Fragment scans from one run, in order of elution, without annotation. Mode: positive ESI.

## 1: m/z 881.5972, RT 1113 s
strong (>30%): 217.1051
medium (5-30%): 144.1478 218.1070 387.2722 388.2776 482.8832 738.2139 788.3156 797.7427 810.0104

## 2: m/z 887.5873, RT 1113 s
strong (>30%): 337.8603 349.1921 387.2789 388.2737 389.2053 699.7927 725.5190 748.4967 885.5109 885.5503

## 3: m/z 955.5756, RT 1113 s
strong (>30%): 887.5706 888.5753
medium (5-30%): 132.8671 158.9619 284.1695 299.2646 475.2858 645.3467 842.2899 889.5640

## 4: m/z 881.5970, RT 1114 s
strong (>30%): 217.1045 387.2675 881.5861
medium (5-30%): 145.0548 218.1028 225.2318 369.2586 388.2801 595.8379 645.3596

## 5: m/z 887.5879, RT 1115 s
strong (>30%): 86.8993 97.1028 316.1536 388.2751 478.2493 554.9818 701.5572 830.0884 857.8233 883.7188

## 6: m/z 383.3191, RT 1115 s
strong (>30%): 102.9625 111.1172 180.1989 190.1099 219.1810 279.2256 350.2787 369.3039 381.1742 381.2758

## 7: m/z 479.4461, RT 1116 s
strong (>30%): 145.0524 321.3241 461.2603 461.4299 461.7572 462.4350 477.3401
medium (5-30%): 421.3625 441.2965 477.4275

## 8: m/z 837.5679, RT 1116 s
strong (>30%): 175.1111 265.1891 281.8593 315.1566 408.3080 445.2343 469.3298 804.5702 804.6492 835.5741

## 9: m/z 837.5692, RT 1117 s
strong (>30%): 76.0042 117.9605 173.0790 187.0111 203.1444 304.9312 387.2607 408.3211 543.3419 576.4017

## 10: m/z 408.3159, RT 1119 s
strong (>30%): 221.1746 236.1618 250.1779 266.1734
medium (5-30%): 164.1034 165.1158 178.1203 222.1805 251.1803 267.1747

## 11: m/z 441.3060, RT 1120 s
strong (>30%): 127.1510 143.8660 173.0760 247.2778 327.2014 351.1661 356.3507 438.2363 438.4071 439.2410

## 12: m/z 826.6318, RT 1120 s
strong (>30%): 221.1762 250.1775 408.3075 409.3134 441.2951 442.2996
medium (5-30%): 136.0772 362.3038 410.3136 823.5579

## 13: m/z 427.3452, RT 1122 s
strong (>30%): 175.1560 210.9941 297.2610 366.3385 372.1670 387.2801 401.1777 411.2621 423.9309 425.2802

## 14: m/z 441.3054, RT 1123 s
strong (>30%): 167.1087 173.0786 359.0383 409.9311 410.2616 421.3600 423.4155 439.2322 439.3770 439.4103

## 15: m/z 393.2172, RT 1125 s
strong (>30%): 72.9589 124.0417 149.0247 232.2284 235.1309 278.9697 333.9754 391.2089 391.2514 391.3127

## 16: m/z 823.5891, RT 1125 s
strong (>30%): 200.1991 217.1029 236.1657 281.2781 306.1697 331.1155 407.2797 408.3026 595.3133 789.9591

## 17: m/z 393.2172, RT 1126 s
strong (>30%): 91.8797 177.1654 284.2500 291.1908 314.1468 331.1674 359.2983 383.3729 391.2458 391.2772

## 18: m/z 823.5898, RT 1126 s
strong (>30%): 136.1122 217.0991 362.2659 384.1410 407.0025 407.1913 477.0793 593.3578 641.1495 714.9845

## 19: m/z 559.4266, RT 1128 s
strong (>30%): 137.9900 189.0000 249.1493 406.2115 437.1030 483.5299 503.3620 521.3862 557.3810 557.4429

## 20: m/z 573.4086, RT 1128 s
strong (>30%): 92.8590 302.1011 419.2754 529.3695 551.3068 569.8489 570.3176 570.7092 570.8090 570.8566

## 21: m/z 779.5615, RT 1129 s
strong (>30%): 184.0789 185.1267 225.1525 286.1961 375.3139 390.0105 441.3020 490.2407 588.3795 778.0610

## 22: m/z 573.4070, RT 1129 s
strong (>30%): 157.0979 171.0864 214.9702 289.2649 370.2110 421.2368 422.2560 451.3697 570.4349 571.4270

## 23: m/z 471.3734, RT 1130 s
strong (>30%): 141.1337 203.9393 213.0923 221.1332 238.0484 409.3832 449.3468 454.1693 469.0790 469.3340

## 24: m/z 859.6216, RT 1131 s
strong (>30%): 441.2976
medium (5-30%): 120.0904 272.1902 300.2537 377.9871 387.2682 442.3013 443.2984 817.0381 857.8298

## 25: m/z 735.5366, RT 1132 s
strong (>30%): 217.1056 281.9626 351.1433 568.2492 650.9987 664.3918 685.3154 697.4301 732.5333 733.5314

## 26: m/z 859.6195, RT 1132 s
strong (>30%): 441.2943 442.2952
medium (5-30%): 246.9427 258.7336 298.1808 305.9811 315.1549 321.2093 601.5057 857.1987

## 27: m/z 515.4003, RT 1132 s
strong (>30%): 139.0606 199.8612 215.1044 221.1507 325.1665 438.2024 462.0238 485.2911 495.4168 499.3737

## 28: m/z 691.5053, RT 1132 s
strong (>30%): 146.1137 263.1671 374.1022 382.1500 390.1519 445.5363 552.4919 554.1473 619.5186 674.5623

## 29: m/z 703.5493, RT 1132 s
strong (>30%): 369.2638 387.2746 388.2747 401.2888
medium (5-30%): 145.0490 225.2155 299.2514 371.1008 523.4609 667.5177

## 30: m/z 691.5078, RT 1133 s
strong (>30%): 129.9899 283.1505 300.8954 323.3999 415.2633 461.2673 526.2838 551.5225 608.1189 689.4887

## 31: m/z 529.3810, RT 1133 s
strong (>30%): 227.0710 333.1540 361.2288 377.2560 447.0335 469.4376 471.9074 472.3658 510.3617 526.2975

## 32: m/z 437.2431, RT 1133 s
strong (>30%): 357.3614 358.3574 435.2825
medium (5-30%): 197.9722 219.8889 328.2137 339.3498 340.3562 431.4794 435.3785

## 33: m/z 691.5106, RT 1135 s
strong (>30%): 109.1022 157.1307 279.1997 283.0204 305.1644 326.3133 348.7280 541.5340 687.5422 689.7428

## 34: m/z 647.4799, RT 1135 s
strong (>30%): 187.1010 190.0418 217.1034 291.2696 313.8794 456.9568 492.4786 567.7574 645.3608 645.5178

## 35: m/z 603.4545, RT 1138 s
strong (>30%): 145.0520 173.0783 174.0850 214.1360 272.1993 360.8800 437.1880 456.2697 601.4660 601.5154

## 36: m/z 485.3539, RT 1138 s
strong (>30%): 122.1029 234.2796 334.2075 385.2246 441.2959 442.3022 443.2997 482.2643 482.5146 483.2644

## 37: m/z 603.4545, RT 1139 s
strong (>30%): 159.0821 173.0776 174.0825 217.1054 383.3177 455.2915 520.3275 599.9002 600.4409 601.4700

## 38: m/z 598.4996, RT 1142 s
strong (>30%): 267.0169 340.3532 428.3306 445.0158 480.3801 493.4187 538.3694 584.5141 596.4136 596.5975

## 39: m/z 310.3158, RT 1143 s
strong (>30%): 268.3005
medium (5-30%): 137.1638 181.0844 198.1991 198.2271 249.0711 254.2505 269.3047 289.8407 308.1489

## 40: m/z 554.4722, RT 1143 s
strong (>30%): 117.0908 177.1119 217.1038 239.2374 254.1507 330.1167 343.3258 537.4373 538.4371 551.3636

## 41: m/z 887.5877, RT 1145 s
strong (>30%): 130.9971 339.1310 359.4229 441.3003 442.2946 455.2857 465.3564 469.2863 469.3300 470.3458

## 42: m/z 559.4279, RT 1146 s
strong (>30%): 151.0775 153.0853 180.1002 215.0404 255.2498 397.3161 453.2451 472.3745 556.3317 557.4413

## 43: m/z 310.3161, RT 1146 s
strong (>30%): 268.3004 308.1631
medium (5-30%): 154.1682 172.1294 211.8333 235.7631 254.1444 269.3073 285.1837 308.2241

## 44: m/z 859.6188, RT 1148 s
strong (>30%): 441.2960
medium (5-30%): 315.1586 442.3017 443.3041 856.2001 857.2009
weak (<5%): 129.9877 175.1375 376.1322 437.4285

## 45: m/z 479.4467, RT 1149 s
strong (>30%): 441.2965 461.4281 479.4412
medium (5-30%): 125.1059 321.3184 322.3242 442.3054 462.4310 463.3792 464.4276

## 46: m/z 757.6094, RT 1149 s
strong (>30%): 339.2871 340.2914
medium (5-30%): 113.9953 339.2208 441.2989 442.3037 443.3175 587.9457 589.4742 757.6036

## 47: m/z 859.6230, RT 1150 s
strong (>30%): 441.2972 442.2964
medium (5-30%): 361.2932 367.7873 371.1653 442.0735 443.3019 525.3346 855.2610 856.2152

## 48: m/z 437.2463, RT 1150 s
strong (>30%): 125.1147 264.1272 351.0616 357.3540 358.3519 358.4276 433.9138
medium (5-30%): 371.1658 428.8789 435.2070

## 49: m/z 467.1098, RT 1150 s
strong (>30%): 467.1031
medium (5-30%): 173.0759 198.9227 210.0872 254.1190 295.8727 329.1614 340.1911 383.3146 465.3687

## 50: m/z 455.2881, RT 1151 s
strong (>30%): 118.1202 123.1234 187.0161 213.1007 222.9063 233.0812 265.9543 331.2705 414.2819 452.7743

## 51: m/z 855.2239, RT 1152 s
strong (>30%): 441.2975 853.5722
medium (5-30%): 173.0705 256.0577 281.0909 332.0828 442.3000 505.3019 851.5638 852.5626

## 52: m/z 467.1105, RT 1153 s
strong (>30%): 103.9950 270.2625 301.0643 385.2806 397.3156 425.1728 451.2680 460.0580 461.8869 464.3496

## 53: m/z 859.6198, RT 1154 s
strong (>30%): 441.2972
medium (5-30%): 129.9852 272.7976 305.2016 351.1618 442.3027 443.3073 443.3619 855.7255 857.4263

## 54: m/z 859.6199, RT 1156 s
strong (>30%): 441.2951
medium (5-30%): 217.1026 315.1442 367.9967 442.3025 443.2986 855.2255 856.2032 857.2048 857.6896

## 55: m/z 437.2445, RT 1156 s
strong (>30%): 259.2107 302.2949 313.1701 357.3540 358.3600 372.3352 421.3672 435.3006
medium (5-30%): 351.2588 378.2458

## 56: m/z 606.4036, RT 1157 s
strong (>30%): 173.0762 603.4085 603.4806
medium (5-30%): 183.2146 226.9693 441.1370 441.3019 595.3916 604.3923 604.4249

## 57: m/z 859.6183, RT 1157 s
strong (>30%): 441.2982 442.3005
medium (5-30%): 105.0696 175.1349 206.1338 231.2107 443.3043 574.5014 856.2299 856.7756

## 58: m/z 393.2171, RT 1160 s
strong (>30%): 110.9327 172.1214 219.8120 226.1181 293.9004 317.2799 319.8126 390.3249 391.2524 391.3203

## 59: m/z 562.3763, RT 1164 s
strong (>30%): 562.3704
medium (5-30%): 107.0847 211.8365 366.2590 371.1680 413.4046 533.2845 559.3845 559.5120 560.3855

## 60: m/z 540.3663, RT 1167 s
strong (>30%): 282.2855 302.9151 371.1580 441.2853 455.3140 519.4704 537.5369 537.5745 538.1784 538.5351

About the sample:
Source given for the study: Microbial and fungal isolates from lichen
MS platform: maXis
Material: agar culture extract
Dataset: Lichen isolates
Repository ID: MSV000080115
